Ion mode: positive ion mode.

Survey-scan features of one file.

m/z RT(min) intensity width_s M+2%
750.510 17.22 3.6e2 6 26
596.595 17.22 2.9e2 32 -
454.392 17.22 2.8e2 12 -
539.522 17.22 1.7e2 27 -
495.455 17.22 1.7e2 22 -
524.504 17.23 3.4e2 22 -
646.612 17.23 2.3e2 6 -
419.318 17.23 2.2e2 18 -
533.470 17.23 1.7e2 29 -
584.485 17.23 1.7e2 6 -
604.566 17.24 3.5e2 123 -
620.595 17.24 3.5e2 124 -
494.460 17.24 2.5e2 11 -
438.387 17.24 1.9e2 15 -
589.528 17.24 1.8e2 18 -
676.649 17.24 1.8e2 23 -
612.530 17.24 1.7e2 11 -
672.615 17.24 1.7e2 5 -
582.579 17.25 2.9e2 29 -
510.489 17.25 2.7e2 33 -
591.547 17.25 2.3e2 66 -
493.436 17.25 1.9e2 55 -
607.582 17.25 1.8e2 7 -
561.500 17.25 1.8e2 15 -
684.591 17.25 1.7e2 8 -
698.600 17.25 1.7e2 15 -
580.566 17.26 3.8e2 42 -
574.518 17.26 2.8e2 36 -
600.514 17.26 2.6e2 17 -
636.621 17.26 2.5e2 37 -
565.538 17.26 2.1e2 10 -
535.487 17.26 2.0e2 29 -
521.472 17.26 1.9e2 45 -
670.589 17.26 1.9e2 5 -
699.589 17.26 1.8e2 12 -
626.551 17.26 1.7e2 5 -
519.456 17.26 1.7e2 7 -
650.642 17.27 2.0e2 6 -
553.537 17.27 1.9e2 66 -
507.447 17.27 1.8e2 4 -
556.456 17.28 1.9e2 11 -
566.550 17.29 3.8e2 39 -
529.417 17.29 1.8e2 5 -
684.191 17.29 6.0e2 8 55
700.594 17.29 2.2e2 17 -
581.565 17.29 2.0e2 19 -
603.540 17.30 1.8e2 10 -
512.512 17.30 1.7e2 6 -
506.458 17.31 2.5e2 36 -
602.543 17.31 2.5e2 6 -
600.528 17.32 2.2e2 6 -
558.486 17.32 2.0e2 20 -
556.449 17.32 1.7e2 4 -
563.517 17.34 2.1e2 14 -
650.633 17.34 2.0e2 17 -
509.471 17.34 1.8e2 39 -
648.620 17.34 2.5e2 42 -
633.587 17.34 1.7e2 6 -
584.502 17.34 1.7e2 6 -
438.392 17.35 1.8e2 4 -
556.457 17.35 1.8e2 6 -
468.417 17.36 2.2e2 5 -
628.546 17.36 2.2e2 4 -
595.586 17.36 1.7e2 3 -
586.503 17.37 2.4e2 20 -
577.533 17.37 2.1e2 12 -
662.638 17.37 2.1e2 32 -
518.461 17.37 1.9e2 15 -
699.584 17.37 1.9e2 23 -
419.328 17.37 1.6e2 26 -
484.380 17.38 3.2e2 128 -
615.518 17.38 1.9e2 6 -
674.632 17.38 1.8e2 31 -
860.655 17.39 1.8e2 5 -
621.597 17.39 1.7e2 13 -
634.608 17.39 3.0e2 57 -
547.481 17.39 1.7e2 15 -
766.531 17.40 4.1e2 2 -
496.465 17.40 2.5e2 6 -
816.621 17.40 2.3e2 6 -
568.565 17.41 2.4e2 27 -
587.489 17.41 2.2e2 4 -
644.593 17.41 2.0e2 7 -
539.517 17.41 1.7e2 8 -
595.583 17.42 1.9e2 24 -
424.371 17.42 1.7e2 33 -
772.599 17.43 3.1e2 3 -
605.558 17.43 2.0e2 4 -
628.554 17.43 1.9e2 7 -
561.506 17.43 1.8e2 7 -
728.578 17.45 3.7e2 5 -
660.622 17.45 2.2e2 41 -
862.589 17.45 2.1e2 3 -
587.501 17.45 1.8e2 5 -
556.448 17.45 1.7e2 4 -
792.545 17.46 2.2e3 3 17
797.502 17.46 8.9e2 4 -
806.562 17.46 4.8e2 3 -
766.499 17.46 4.1e2 2 -
586.519 17.46 2.2e2 5 -
813.476 17.46 2.1e2 3 -
584.493 17.46 1.7e2 25 -
530.448 17.47 1.7e2 8 -
684.562 17.48 3.8e2 4 -
410.352 17.48 2.1e2 69 -
482.437 17.49 2.7e2 4 -
556.457 17.49 1.9e2 3 -
575.513 17.49 1.9e2 8 -
640.538 17.50 3.5e2 8 -
548.507 17.50 3.2e2 8 -
596.504 17.50 2.9e2 7 -
656.572 17.50 2.1e2 30 -
621.589 17.50 1.8e2 13 -
614.516 17.51 3.4e2 14 -
563.514 17.51 2.2e2 21 -
596.603 17.51 1.9e2 4 -
590.551 17.52 3.5e2 144 -
577.534 17.52 2.1e2 17 -
607.578 17.52 1.9e2 16 -
593.567 17.52 1.9e2 18 -
557.446 17.52 1.9e2 3 -
612.532 17.52 1.9e2 3 -
567.555 17.52 1.8e2 10 -
635.606 17.52 1.6e2 8 -
539.524 17.52 1.6e2 13 -
626.562 17.53 1.7e2 12 -
465.412 17.53 1.6e2 6 -
524.501 17.54 3.1e2 11 -
508.468 17.55 3.5e2 3 -
454.396 17.55 2.7e2 16 -
582.580 17.55 2.5e2 22 -
478.428 17.55 2.4e2 49 -
506.461 17.55 2.2e2 3 -
660.620 17.55 2.0e2 10 -
558.482 17.55 2.0e2 11 -
509.467 17.55 1.9e2 10 -
513.411 17.55 1.6e2 19 -
464.414 17.56 1.9e2 19 -
619.574 17.56 1.8e2 4 -
445.321 17.56 1.7e2 6 -
493.442 17.56 1.7e2 20 -
494.459 17.56 2.5e2 24 -
650.628 17.56 2.2e2 7 -
670.581 17.56 1.9e2 19 -
571.471 17.56 1.9e2 5 -
512.507 17.56 1.6e2 24 -
532.473 17.57 2.3e2 58 -
644.591 17.57 2.3e2 20 -
700.606 17.57 2.1e2 5 -
608.593 17.58 3.1e2 21 -
544.471 17.59 2.0e2 53 -
102.129 17.60 2.2e2 88 -
482.442 17.61 2.4e2 4 -
357.258 17.61 2.0e2 13 -
776.216 17.61 1.7e2 4 -
445.316 17.62 2.3e2 4 -
601.506 17.62 1.8e2 4 -
401.284 17.63 2.4e2 15 -
600.524 17.65 2.0e2 6 -
638.634 17.65 1.7e2 8 -
585.488 17.67 1.7e2 18 -
495.455 17.67 1.6e2 15 -
699.492 17.67 2.6e2 5 -
551.512 17.67 2.0e2 5 -
567.547 17.67 1.9e2 7 -
648.624 17.68 2.4e2 20 -
650.637 17.69 2.4e2 10 -
698.599 17.69 1.8e2 14 -
596.595 17.70 2.4e2 16 -
466.426 17.70 2.0e2 46 -
438.391 17.70 1.9e2 22 -
558.489 17.70 1.8e2 4 -
530.449 17.70 1.8e2 6 -
548.504 17.71 3.4e2 11 -
529.428 17.71 2.4e2 15 -
610.609 17.71 2.4e2 41 -
549.501 17.71 2.4e2 44 -
628.552 17.71 2.3e2 14 -
518.456 17.71 2.2e2 79 -
603.540 17.71 2.1e2 19 -
607.574 17.71 2.0e2 8 -
561.499 17.71 1.9e2 18 -
445.323 17.71 1.9e2 7 -
491.423 17.71 1.8e2 32 -
493.439 17.71 1.7e2 11 -
521.469 17.72 2.1e2 13 -
523.489 17.72 2.0e2 14 -
542.440 17.72 2.0e2 18 -
615.516 17.72 2.0e2 19 -
676.651 17.72 1.8e2 13 -
664.650 17.72 1.8e2 48 -
477.409 17.72 1.7e2 29 -
622.610 17.72 2.9e2 20 -
554.550 17.72 2.5e2 44 -
605.556 17.72 2.0e2 6 -
509.468 17.72 1.9e2 9 -
533.464 17.72 1.7e2 7 -
621.596 17.72 1.7e2 13 -
553.539 17.72 1.7e2 11 -
454.393 17.73 2.8e2 5 -
506.457 17.73 2.5e2 14 -
540.535 17.73 2.4e2 60 -
440.356 17.73 2.3e2 6 -
624.623 17.73 2.0e2 25 -
490.425 17.73 1.8e2 49 -
517.430 17.73 1.7e2 9 -
678.663 17.73 1.7e2 5 -
636.621 17.74 2.6e2 17 -
468.417 17.74 2.4e2 6 -
410.349 17.74 2.3e2 11 -
660.622 17.74 2.0e2 10 -
619.581 17.74 1.9e2 20 -
589.527 17.74 1.8e2 5 -
498.394 17.74 1.8e2 27 -
571.470 17.74 1.8e2 10 -
609.599 17.74 1.7e2 7 -
576.534 17.75 3.3e2 14 -
508.473 17.75 2.8e2 13 -
646.609 17.75 2.4e2 31 -
531.443 17.75 1.9e2 7 -
535.489 17.75 1.9e2 23 -
556.447 17.75 1.8e2 4 -
507.450 17.75 1.8e2 7 -
475.391 17.75 1.7e2 39 -
560.504 17.76 2.7e2 66 -
551.520 17.76 2.1e2 14 -
452.410 17.76 2.0e2 25 -
519.447 17.76 1.9e2 2 -
505.437 17.76 1.8e2 26 -
567.546 17.76 1.8e2 4 -
479.424 17.76 1.7e2 19 -
487.381 17.76 1.7e2 5 -
581.564 17.76 1.7e2 10 -
698.610 17.76 1.7e2 5 -
534.490 17.77 3.1e2 37 -
524.506 17.77 3.1e2 15 -
572.472 17.77 2.8e2 6 -
570.470 17.77 2.5e2 11 -
591.549 17.77 2.0e2 6 -
558.484 17.77 1.8e2 3 -
526.425 17.77 1.6e2 12 -
552.534 17.78 3.6e2 13 -
593.559 17.78 2.0e2 4 -
561.493 17.78 2.0e2 6 -
477.405 17.78 1.8e2 5 -
465.406 17.78 1.7e2 52 -
493.438 17.78 1.7e2 5 -
144.981 17.79 5.7e2 13 -
146.982 17.79 3.4e2 17 -
486.817 17.80 4.4e2 3 94
527.842 17.80 3.2e2 4 -
490.807 17.81 1.7e3 2 -
338.871 17.81 7.4e2 2 -
346.899 17.81 7.0e2 2 -
494.806 17.81 6.9e2 2 -
449.786 17.81 6.4e2 2 -
139.988 17.81 5.4e2 2 -
467.795 17.81 5.3e2 2 -
340.873 17.81 4.8e2 2 -
492.813 17.81 3.1e2 2 -
451.795 17.81 2.4e2 2 -
102.510 17.82 7.1e2 2 -
190.981 17.82 6.8e2 2 -
184.988 17.82 4.7e2 2 -
103.509 17.82 4.6e2 2 -
123.960 17.82 3.8e2 2 -
152.955 17.82 3.3e2 2 -
194.980 17.82 3.2e2 2 -
104.509 17.82 2.9e2 2 -
107.964 17.82 2.6e2 2 -
109.963 17.82 1.8e2 2 -
139.926 17.83 6.1e2 3 -
141.924 17.83 5.6e2 3 -
180.954 17.83 5.2e2 3 -
112.017 17.83 4.6e2 3 -
143.924 17.83 4.0e2 3 -
144.984 17.83 4.2e2 3 -
186.960 17.84 4.3e2 10 -
131.932 17.84 4.0e2 4 -
223.992 17.84 2.3e2 4 -
133.931 17.84 2.0e2 3 -
110.019 17.87 4.9e2 15 -
149.956 17.88 3.4e2 10 -
151.955 17.88 2.0e2 10 -
299.890 17.88 1.8e2 4 -
153.955 17.89 1.7e2 9 -
158.962 17.90 7.4e2 18 -
299.894 17.91 1.9e2 11 -
295.883 17.93 2.2e2 8 -
154.991 17.94 5.0e2 16 -
111.978 17.94 2.0e2 18 -
159.972 17.94 1.7e2 19 -
141.955 17.96 9.7e2 32 -
258.885 17.96 4.1e2 16 -
130.968 17.96 3.6e2 20 -
142.966 17.96 1.7e2 19 -
139.968 17.99 1.6e2 17 -
113.961 18.00 8.7e2 28 -
287.887 18.00 5.1e2 14 -
246.864 18.03 3.1e2 16 -
